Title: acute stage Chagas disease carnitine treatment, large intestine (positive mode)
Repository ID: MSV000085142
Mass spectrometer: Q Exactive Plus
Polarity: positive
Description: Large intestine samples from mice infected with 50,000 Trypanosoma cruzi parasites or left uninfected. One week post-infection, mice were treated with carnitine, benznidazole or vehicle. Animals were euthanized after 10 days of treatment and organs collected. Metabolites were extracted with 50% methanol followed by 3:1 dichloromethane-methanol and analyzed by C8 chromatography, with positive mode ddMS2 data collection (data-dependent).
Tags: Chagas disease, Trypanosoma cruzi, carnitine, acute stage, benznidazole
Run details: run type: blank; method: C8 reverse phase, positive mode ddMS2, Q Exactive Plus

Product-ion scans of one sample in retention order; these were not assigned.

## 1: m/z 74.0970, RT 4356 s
```text
[56.0502,420]
[57.0341,158]
[57.0453,37]
[57.0705,9]
[70.0657,9]
[74.0969,999]
```

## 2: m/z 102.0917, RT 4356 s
```text
[56.9655,999]
[58.0657,15]
[60.0448,12]
[60.0814,18]
[61.0080,71]
[70.0131,374]
[72.0813,12]
[74.0604,16]
[74.0967,10]
[79.0183,449]
[88.0234,88]
[102.0914,63]
```

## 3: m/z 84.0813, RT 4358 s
```text
[55.0549,15]
[56.0502,228]
[57.0536,12]
[67.0548,18]
[69.9012,8]
[82.0657,5]
[84.0811,999]
```

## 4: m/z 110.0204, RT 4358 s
```text
[69.0452,99]
[72.9375,43]
[77.9992,519]
[82.0655,21]
[83.0606,18]
[87.0044,999]
[90.9481,35]
[92.0497,16]
[93.0452,26]
[96.0096,30]
[110.0202,31]
```

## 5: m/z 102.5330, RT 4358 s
```text
[56.9654,999]
[58.0656,23]
[59.0610,34]
[60.0811,22]
[61.0079,77]
[70.0131,335]
[72.0815,23]
[74.0970,30]
[79.0184,314]
[88.0235,81]
[90.1232,16]
```

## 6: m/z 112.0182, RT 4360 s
```text
[56.9655,47]
[68.0079,21]
[69.0453,90]
[70.0656,40]
[77.0132,26]
[79.9970,106]
[84.0813,33]
[88.0046,58]
[89.0023,999]
[94.0403,32]
[95.0243,231]
[95.0605,37]
[98.0075,189]
[112.0181,55]
```

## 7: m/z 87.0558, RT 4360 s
```text
[59.0609,193]
[60.0451,32]
[69.0452,32]
[70.0657,463]
[87.0557,999]
```

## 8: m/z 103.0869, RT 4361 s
```text
[56.9655,695]
[58.9615,148]
[59.0069,35]
[59.0610,999]
[68.0121,37]
[70.0132,119]
[71.0111,47]
[79.0183,183]
[80.0163,63]
[80.0348,37]
[85.0763,42]
[86.0606,29]
[91.0280,39]
[100.0247,34]
```

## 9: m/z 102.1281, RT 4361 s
```text
[56.9655,999]
[58.0658,10]
[60.0814,11]
[61.0079,70]
[70.0131,393]
[72.0812,11]
[74.0969,11]
[79.0183,464]
[84.0812,11]
[88.0236,92]
[102.1280,114]
```

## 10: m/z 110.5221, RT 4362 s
```text
[56.9655,100]
[60.0450,59]
[68.0502,22]
[69.0453,83]
[70.0658,25]
[72.9376,28]
[77.9992,234]
[78.9994,134]
[79.0183,94]
[83.0608,46]
[87.0044,445]
[88.0046,999]
[97.0098,200]
[99.0144,26]
```

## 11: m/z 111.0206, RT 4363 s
```text
[56.9654,109]
[57.9353,13]
[60.0449,44]
[70.0128,14]
[70.0656,17]
[78.9993,113]
[79.0185,57]
[83.0607,34]
[88.0046,999]
[97.0098,190]
[98.9617,12]
[100.0117,11]
[111.0203,14]
```

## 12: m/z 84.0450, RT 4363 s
```text
[55.0549,46]
[56.0502,663]
[57.0534,38]
[67.0547,52]
[69.0578,16]
[82.0656,22]
[84.0448,999]
```

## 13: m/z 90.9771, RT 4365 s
```text
[65.0392,225]
[73.0845,999]
[76.0354,212]
```

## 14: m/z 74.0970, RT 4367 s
```text
[56.0502,414]
[57.0342,169]
[57.0454,35]
[57.0705,8]
[70.0657,8]
[74.0969,999]
```

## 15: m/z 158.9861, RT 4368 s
```text
[56.9654,170]
[58.9611,570]
[76.9283,107]
[76.9334,556]
[90.9769,379]
[94.9438,133]
[97.9916,749]
[115.0470,163]
[116.0019,523]
[117.9595,999]
[117.9976,135]
[134.0123,173]
[135.9700,124]
[136.0079,205]
```

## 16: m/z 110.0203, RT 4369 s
```text
[68.0500,21]
[68.9937,23]
[69.0452,104]
[72.9376,46]
[77.9992,514]
[87.0044,999]
[90.9481,28]
[93.0450,18]
[96.0096,35]
[99.0137,16]
[110.0201,53]
```

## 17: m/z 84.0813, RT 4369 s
```text
[55.0549,18]
[56.0502,232]
[57.0535,16]
[67.0548,20]
[69.0576,5]
[82.0655,7]
[84.0812,999]
```

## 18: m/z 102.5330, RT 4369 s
```text
[56.9654,999]
[59.0610,88]
[61.0078,71]
[70.0130,402]
[71.8877,34]
[74.0969,27]
[79.0183,380]
```

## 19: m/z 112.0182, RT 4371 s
```text
[56.9655,35]
[68.0080,20]
[69.0453,88]
[70.0657,45]
[79.9971,105]
[84.0812,35]
[88.0045,60]
[89.0022,999]
[94.0403,32]
[95.0242,246]
[95.0605,22]
[98.0075,199]
[101.0113,30]
[112.0179,57]
```

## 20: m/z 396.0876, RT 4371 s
```text
[62.9823,184]
[104.0081,135]
[104.9925,357]
[132.9870,115]
[144.0396,85]
[172.0343,53]
[198.0131,25]
[216.0240,326]
[242.0981,20]
[286.0904,23]
[290.0599,22]
[314.0859,20]
[336.0655,999]
[396.0864,466]
```

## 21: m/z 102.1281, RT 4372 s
```text
[56.9654,999]
[61.0078,56]
[70.0131,416]
[74.0967,19]
[79.0183,354]
[88.0236,56]
[102.1279,129]
```

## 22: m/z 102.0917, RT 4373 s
```text
[56.9654,999]
[58.0656,17]
[60.0812,12]
[61.0078,57]
[70.0131,389]
[72.0815,11]
[74.0968,13]
[79.0183,440]
[88.0236,76]
[102.0914,47]
```

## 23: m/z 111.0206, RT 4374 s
```text
[56.9654,66]
[60.0449,30]
[70.0131,14]
[70.0655,14]
[74.9757,10]
[78.9993,144]
[79.0183,87]
[83.0607,19]
[88.0046,999]
[97.0097,212]
[98.9616,11]
[111.0202,18]
```

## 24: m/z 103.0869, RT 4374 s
```text
[56.9654,781]
[58.9614,124]
[59.0068,37]
[59.0610,999]
[60.0449,39]
[68.0120,45]
[70.0131,119]
[71.0109,38]
[79.0184,201]
[80.0163,47]
[85.0763,38]
[88.0234,32]
[91.0281,61]
[100.0246,41]
```

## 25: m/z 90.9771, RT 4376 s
```text
[65.0392,162]
[73.0845,999]
[86.9030,147]
```

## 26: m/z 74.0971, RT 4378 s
```text
[56.0502,391]
[57.0342,160]
[57.0453,37]
[57.0705,12]
[70.0656,9]
[74.0969,999]
```

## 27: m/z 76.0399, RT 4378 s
```text
[58.0294,130]
[58.0658,905]
[59.0372,999]
[59.0737,17]
[76.0398,978]
```

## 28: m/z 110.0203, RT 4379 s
```text
[68.0500,16]
[68.9937,19]
[69.0453,110]
[72.9376,36]
[77.9992,522]
[82.0655,17]
[87.0044,999]
[90.9481,29]
[93.0451,19]
[96.0096,42]
[110.0200,44]
```

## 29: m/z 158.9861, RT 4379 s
```text
[56.9654,193]
[58.9611,582]
[76.9284,148]
[76.9334,578]
[90.9770,434]
[94.9439,142]
[97.9916,718]
[115.0472,158]
[116.0020,486]
[117.9596,999]
[117.9975,140]
[134.0125,168]
[136.0081,150]
[158.9860,135]
```

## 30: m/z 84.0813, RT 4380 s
```text
[55.0550,17]
[56.0502,222]
[57.0535,15]
[67.0548,17]
[69.9027,11]
[82.0656,6]
[84.0811,999]
```

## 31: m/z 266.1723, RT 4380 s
```text
[56.9654,162]
[58.9608,29]
[64.9779,30]
[72.0137,24]
[102.9342,23]
[134.0316,32]
[136.0616,32]
[225.0441,27]
[243.0533,37]
[243.0897,59]
[266.1715,999]
```

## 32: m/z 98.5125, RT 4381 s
```text
[55.0185,14]
[56.0502,104]
[56.9655,999]
[57.0455,81]
[57.0535,11]
[58.0295,46]
[58.0657,34]
[70.0657,83]
[71.0609,51]
[72.0450,13]
[81.0452,66]
[81.0702,12]
[82.0291,13]
[82.0655,70]
```

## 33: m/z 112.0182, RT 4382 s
```text
[56.9653,33]
[69.0452,87]
[70.0657,41]
[77.0132,29]
[79.9971,149]
[84.0811,27]
[88.0045,66]
[89.0023,999]
[94.0401,35]
[95.0243,245]
[95.0609,26]
[98.0075,230]
[101.0114,26]
[112.0184,63]
```

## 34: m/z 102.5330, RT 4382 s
```text
[56.9655,999]
[58.0658,21]
[59.0069,21]
[59.0609,104]
[61.0078,93]
[68.0323,18]
[70.0131,341]
[72.0815,22]
[74.0969,21]
[79.0183,366]
[84.0811,23]
[88.0235,22]
```

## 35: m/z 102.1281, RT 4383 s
```text
[56.9655,999]
[60.0448,13]
[60.0813,14]
[61.0079,73]
[70.0131,359]
[72.0813,13]
[74.0968,17]
[79.0183,434]
[84.0809,11]
[88.0235,61]
[102.1279,102]
```

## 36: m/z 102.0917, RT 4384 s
```text
[56.9655,999]
[60.0813,20]
[61.0079,93]
[70.0131,406]
[74.0969,15]
[79.0184,467]
[88.0234,60]
[102.0916,50]
```

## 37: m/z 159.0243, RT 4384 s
```text
[56.9655,169]
[58.9611,509]
[76.9285,139]
[76.9334,547]
[90.9770,434]
[94.9438,156]
[97.9916,763]
[115.0469,184]
[116.0019,488]
[117.9596,999]
[117.9974,148]
[134.0123,181]
[136.0083,186]
[139.0177,139]
```

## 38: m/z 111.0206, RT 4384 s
```text
[56.9654,73]
[60.0450,52]
[68.0080,14]
[78.9994,127]
[79.0182,58]
[83.0607,28]
[88.0046,999]
[97.0098,187]
[98.9617,12]
[100.0114,11]
[111.0201,16]
```

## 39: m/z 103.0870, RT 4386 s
```text
[56.9655,623]
[58.0658,31]
[58.9615,133]
[59.0068,26]
[59.0610,999]
[60.0450,33]
[68.0119,34]
[70.0131,99]
[71.0110,47]
[79.0184,121]
[80.0162,74]
[80.0347,27]
[85.0764,41]
[91.0281,26]
```

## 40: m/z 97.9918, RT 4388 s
```text
[56.0501,21]
[56.9655,999]
[57.0453,51]
[70.0656,65]
[81.0452,16]
```

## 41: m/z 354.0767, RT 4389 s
```text
[62.9823,158]
[64.9778,22]
[72.0812,65]
[104.0082,107]
[104.9924,252]
[132.9871,836]
[146.0184,109]
[172.0344,65]
[206.0392,25]
[216.0241,136]
[226.0683,92]
[244.0789,439]
[336.0645,261]
[354.0759,999]
```

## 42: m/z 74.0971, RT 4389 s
```text
[56.0502,426]
[57.0341,167]
[57.0454,37]
[57.0705,10]
[70.0655,10]
[74.0969,999]
```

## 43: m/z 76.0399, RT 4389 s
```text
[56.0500,17]
[58.0294,116]
[58.0658,999]
[59.0372,830]
[59.0736,14]
[76.0398,918]
```

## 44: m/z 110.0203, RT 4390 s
```text
[68.9939,23]
[69.0452,100]
[72.9376,38]
[77.9992,468]
[83.0607,15]
[87.0044,999]
[90.9480,26]
[96.0096,47]
[99.0132,19]
[110.0201,32]
```

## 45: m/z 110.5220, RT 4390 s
```text
[56.9654,82]
[60.0450,52]
[68.0500,20]
[69.0453,75]
[72.9375,21]
[77.9992,208]
[78.9993,122]
[79.0183,70]
[83.0608,49]
[87.0044,424]
[88.0045,999]
[90.9481,22]
[97.0098,206]
[99.0138,21]
```

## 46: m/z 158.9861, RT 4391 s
```text
[56.9654,190]
[58.9611,544]
[76.9284,126]
[76.9334,592]
[90.9770,433]
[94.9437,131]
[97.9916,775]
[115.0468,223]
[116.0020,602]
[117.9596,999]
[117.9975,156]
[134.0122,188]
[136.0079,219]
[139.0177,150]
```

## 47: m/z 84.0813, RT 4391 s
```text
[55.0549,17]
[56.0501,233]
[57.0536,15]
[67.0549,19]
[69.0577,6]
[84.0811,999]
```

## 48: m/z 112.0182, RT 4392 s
```text
[56.9654,40]
[68.0081,37]
[69.0452,98]
[70.0657,55]
[77.0133,33]
[79.9970,91]
[84.0812,32]
[88.0046,60]
[89.0023,999]
[94.0402,38]
[95.0242,285]
[98.0075,223]
[101.0109,23]
[112.0181,82]
```

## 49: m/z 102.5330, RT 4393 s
```text
[56.9654,999]
[59.0609,127]
[60.0813,19]
[61.0078,44]
[70.0131,370]
[71.0111,19]
[74.0969,31]
[79.0183,380]
[84.0809,24]
[88.0237,38]
[91.0278,23]
```

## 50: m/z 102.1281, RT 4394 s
```text
[56.9654,999]
[60.0813,14]
[61.0079,110]
[70.0131,332]
[72.0813,10]
[74.0967,11]
[79.0183,436]
[88.0234,71]
[102.1279,121]
```

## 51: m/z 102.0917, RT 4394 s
```text
[56.9654,999]
[58.0657,15]
[60.0812,12]
[61.0078,94]
[70.0131,419]
[79.0183,431]
[88.0234,88]
[102.0915,47]
```

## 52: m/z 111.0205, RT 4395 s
```text
[56.9655,98]
[57.9354,15]
[60.0450,49]
[68.0081,11]
[70.0132,15]
[70.0657,18]
[78.9994,165]
[79.0182,80]
[83.0606,19]
[87.0041,13]
[88.0046,999]
[97.0098,199]
[111.0204,16]
```

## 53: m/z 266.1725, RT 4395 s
```text
[56.9653,127]
[81.0707,26]
[84.9600,40]
[86.9645,27]
[91.0539,27]
[98.9754,31]
[134.0327,49]
[230.2911,29]
[243.0529,86]
[243.0905,58]
[266.1715,999]
```

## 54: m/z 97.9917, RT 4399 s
```text
[56.0500,19]
[56.9655,999]
[57.0453,34]
[70.0656,49]
[81.0450,15]
```

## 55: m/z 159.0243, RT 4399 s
```text
[56.9655,160]
[58.9611,582]
[76.9334,519]
[90.9770,492]
[94.9438,137]
[97.9916,759]
[115.0468,130]
[116.0019,561]
[117.9596,999]
[117.9976,177]
[134.0124,206]
[135.9703,126]
[136.0080,230]
[139.0174,116]
```

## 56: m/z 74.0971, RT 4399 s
```text
[56.0502,422]
[57.0342,158]
[57.0454,36]
[57.0705,9]
[70.0656,11]
[74.0969,999]
```

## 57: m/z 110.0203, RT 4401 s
```text
[68.0499,16]
[68.9938,25]
[69.0453,104]
[72.9374,40]
[77.9992,492]
[83.0607,15]
[87.0044,999]
[90.9480,23]
[92.0497,17]
[93.0450,19]
[96.0096,40]
[110.0199,54]
```

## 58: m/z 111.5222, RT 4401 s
```text
[56.9654,165]
[60.0450,61]
[69.0453,64]
[70.0128,20]
[70.0657,51]
[78.9995,124]
[79.0184,71]
[79.9971,83]
[83.0608,20]
[88.0046,999]
[89.0023,528]
[95.0242,151]
[97.0099,264]
[98.0077,95]
```

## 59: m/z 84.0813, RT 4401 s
```text
[55.0549,19]
[56.0502,227]
[57.0534,13]
[67.0547,16]
[69.0578,5]
[82.0657,7]
[84.0811,999]
```

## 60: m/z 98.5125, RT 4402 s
```text
[54.0346,26]
[55.0548,12]
[56.0501,105]
[56.9655,999]
[57.0453,87]
[58.0294,61]
[58.0658,32]
[70.0656,93]
[71.0609,59]
[72.0449,16]
[80.0499,14]
[81.0452,90]
[81.0704,13]
[82.0655,85]
```

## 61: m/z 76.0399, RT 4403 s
```text
[56.0500,21]
[58.0294,118]
[58.0658,903]
[59.0372,999]
[59.0736,18]
[76.0398,905]
```

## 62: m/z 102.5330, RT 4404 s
```text
[56.9654,999]
[59.0610,40]
[61.0079,24]
[69.9583,14]
[70.0131,384]
[79.0183,334]
[88.0237,60]
```

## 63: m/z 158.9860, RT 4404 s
```text
[56.9655,162]
[58.9611,467]
[76.9284,111]
[76.9333,545]
[90.9769,403]
[94.9437,115]
[97.9916,659]
[115.0468,188]
[116.0019,523]
[117.9596,999]
[117.9975,150]
[134.0125,178]
[136.0081,171]
[139.0179,114]
```

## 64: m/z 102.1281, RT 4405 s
```text
[56.9655,999]
[58.0657,16]
[61.0079,75]
[70.0131,439]
[72.0813,11]
[74.0968,17]
[79.0183,486]
[88.0234,96]
[102.1280,115]
```

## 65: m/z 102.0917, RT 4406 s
```text
[56.9655,999]
[58.0657,12]
[60.0813,13]
[61.0078,73]
[70.0131,394]
[79.0183,452]
[88.0236,84]
[102.0916,47]
```

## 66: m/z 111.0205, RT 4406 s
```text
[56.9654,113]
[60.0449,45]
[68.0080,10]
[70.0130,13]
[70.0655,28]
[78.9994,154]
[79.0184,75]
[83.0607,45]
[88.0046,999]
[97.0098,201]
[98.9613,12]
[111.0203,57]
```

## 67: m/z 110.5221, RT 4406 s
```text
[56.9655,89]
[60.0450,52]
[69.0452,68]
[70.0656,19]
[72.9376,26]
[77.9992,222]
[78.9994,149]
[79.0183,68]
[83.0607,39]
[87.0044,466]
[88.0046,999]
[93.0450,22]
[97.0098,216]
[99.0141,21]
```

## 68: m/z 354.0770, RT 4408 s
```text
[62.9822,180]
[64.9779,39]
[72.0812,31]
[104.0086,102]
[104.9926,226]
[132.9871,870]
[144.0397,34]
[146.0189,117]
[172.0344,79]
[216.0235,135]
[226.0686,91]
[244.0781,378]
[336.0653,263]
[354.0765,999]
```

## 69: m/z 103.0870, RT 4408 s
```text
[56.9655,812]
[58.9614,180]
[59.0069,47]
[59.0610,999]
[68.0123,40]
[70.0131,126]
[71.0111,59]
[79.0184,192]
[80.0163,79]
[80.0348,42]
[85.0763,47]
[86.0604,58]
[91.0278,43]
[100.0247,44]
```

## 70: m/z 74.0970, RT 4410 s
```text
[56.0502,444]
[57.0342,175]
[57.0454,39]
[57.0705,8]
[70.0656,7]
[74.0969,999]
```

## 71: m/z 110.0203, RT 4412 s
```text
[68.9939,21]
[69.0453,94]
[72.9375,32]
[77.9992,484]
[87.0044,999]
[90.9481,28]
[93.0451,20]
[96.0096,18]
[99.0135,24]
[110.0200,41]
```

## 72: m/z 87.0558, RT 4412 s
```text
[59.0610,200]
[60.0451,32]
[67.9044,22]
[70.0656,481]
[87.0556,999]
```

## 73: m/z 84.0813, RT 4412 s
```text
[55.0549,14]
[56.0501,244]
[57.0535,18]
[67.0548,21]
[82.0657,7]
[84.0811,999]
```

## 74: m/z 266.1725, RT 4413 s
```text
[56.9654,147]
[58.9610,37]
[64.9780,40]
[84.9601,39]
[95.0860,43]
[100.8496,28]
[136.0607,35]
[150.1143,35]
[196.9718,40]
[225.0430,55]
[243.0522,77]
[243.0892,100]
[266.1723,999]
```

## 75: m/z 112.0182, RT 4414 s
```text
[56.9654,34]
[68.0079,27]
[69.0452,77]
[70.0656,50]
[77.0132,26]
[79.9970,107]
[84.0811,31]
[88.0046,63]
[89.0022,999]
[94.0402,38]
[95.0242,254]
[95.0607,29]
[98.0075,231]
[112.0181,52]
```

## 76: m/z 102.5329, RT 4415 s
```text
[56.9655,999]
[58.0656,27]
[59.0610,92]
[61.0079,38]
[70.0131,449]
[74.0969,40]
[79.0184,423]
[88.0235,97]
```

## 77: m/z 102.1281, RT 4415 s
```text
[56.9654,999]
[60.0448,12]
[60.0813,10]
[61.0078,67]
[70.0131,417]
[74.0968,12]
[79.0183,482]
[84.0810,10]
[88.0235,73]
[102.1278,135]
```

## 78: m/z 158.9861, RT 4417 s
```text
[56.9653,138]
[58.9611,553]
[76.9284,111]
[76.9333,495]
[90.9769,400]
[94.9437,142]
[97.9915,703]
[115.0467,134]
[116.0018,505]
[117.9595,999]
[117.9974,128]
[134.0123,204]
[136.0081,172]
[158.9858,118]
```

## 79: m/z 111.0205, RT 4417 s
```text
[56.9654,113]
[57.9354,19]
[60.0449,57]
[70.0657,15]
[74.9758,11]
[77.0132,13]
[78.9994,167]
[79.0184,86]
[83.0608,39]
[88.0045,999]
[97.0097,229]
[98.9613,15]
[111.0202,56]
```

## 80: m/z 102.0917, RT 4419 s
```text
[56.9654,999]
[61.0078,63]
[70.0131,379]
[74.0968,19]
[79.0183,419]
[88.0234,74]
[102.0916,33]
```

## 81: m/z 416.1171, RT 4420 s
```text
[64.9780,115]
[103.0390,120]
[166.9621,59]
[207.9890,76]
[208.9735,71]
[222.0054,92]
[249.9987,411]
[267.1906,71]
[268.0089,72]
[294.0939,68]
[338.0836,741]
[356.0949,277]
[398.1049,999]
[416.1149,836]
```

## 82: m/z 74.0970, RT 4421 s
```text
[56.0501,416]
[57.0341,162]
[57.0454,35]
[57.0705,8]
[70.0656,9]
[74.0969,999]
```

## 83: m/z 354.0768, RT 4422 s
```text
[62.9824,155]
[64.9779,35]
[72.0814,26]
[104.0085,99]
[104.9924,209]
[132.9871,888]
[146.0192,59]
[216.0243,131]
[226.0679,117]
[231.1429,20]
[244.0782,406]
[313.1682,18]
[336.0650,219]
[354.0764,999]
```

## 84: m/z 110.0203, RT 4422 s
```text
[68.0500,17]
[69.0453,105]
[72.9375,34]
[77.9992,489]
[83.0608,19]
[87.0044,999]
[90.9481,29]
[93.0451,18]
[96.0097,39]
[99.0139,19]
[110.0201,41]
```

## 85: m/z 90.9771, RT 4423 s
```text
[56.9655,156]
[59.0863,136]
[65.0391,199]
[73.0847,999]
```

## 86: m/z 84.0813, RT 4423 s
```text
[55.0549,16]
[56.0502,236]
[57.0535,10]
[67.0548,16]
[69.0578,6]
[84.0812,999]
```

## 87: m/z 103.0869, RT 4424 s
```text
[56.9655,751]
[58.9614,149]
[59.0069,37]
[59.0610,999]
[60.0449,34]
[68.0120,46]
[70.0131,144]
[79.0183,210]
[80.0163,79]
[80.0348,38]
[82.0227,33]
[85.0763,39]
[86.0603,45]
[91.0277,46]
```

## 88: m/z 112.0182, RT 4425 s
```text
[56.9654,33]
[68.0079,18]
[69.0452,85]
[70.0657,50]
[77.0133,20]
[79.9971,112]
[84.0811,32]
[88.0047,55]
[89.0023,999]
[94.0402,25]
[95.0243,242]
[95.0605,33]
[98.0075,200]
[112.0181,63]
```

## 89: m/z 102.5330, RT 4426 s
```text
[56.9654,999]
[57.9582,23]
[59.0609,127]
[61.0078,49]
[70.0131,284]
[79.0183,286]
[88.0234,51]
```

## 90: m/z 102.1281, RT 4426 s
```text
[56.9655,999]
[58.0656,12]
[61.0080,77]
[70.0131,463]
[72.0812,11]
[79.0183,426]
[88.0234,74]
[102.1278,137]
```

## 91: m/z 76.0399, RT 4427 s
```text
[56.0499,17]
[58.0294,140]
[58.0658,999]
[58.6415,10]
[59.0372,978]
[59.0737,13]
[76.0398,880]
```
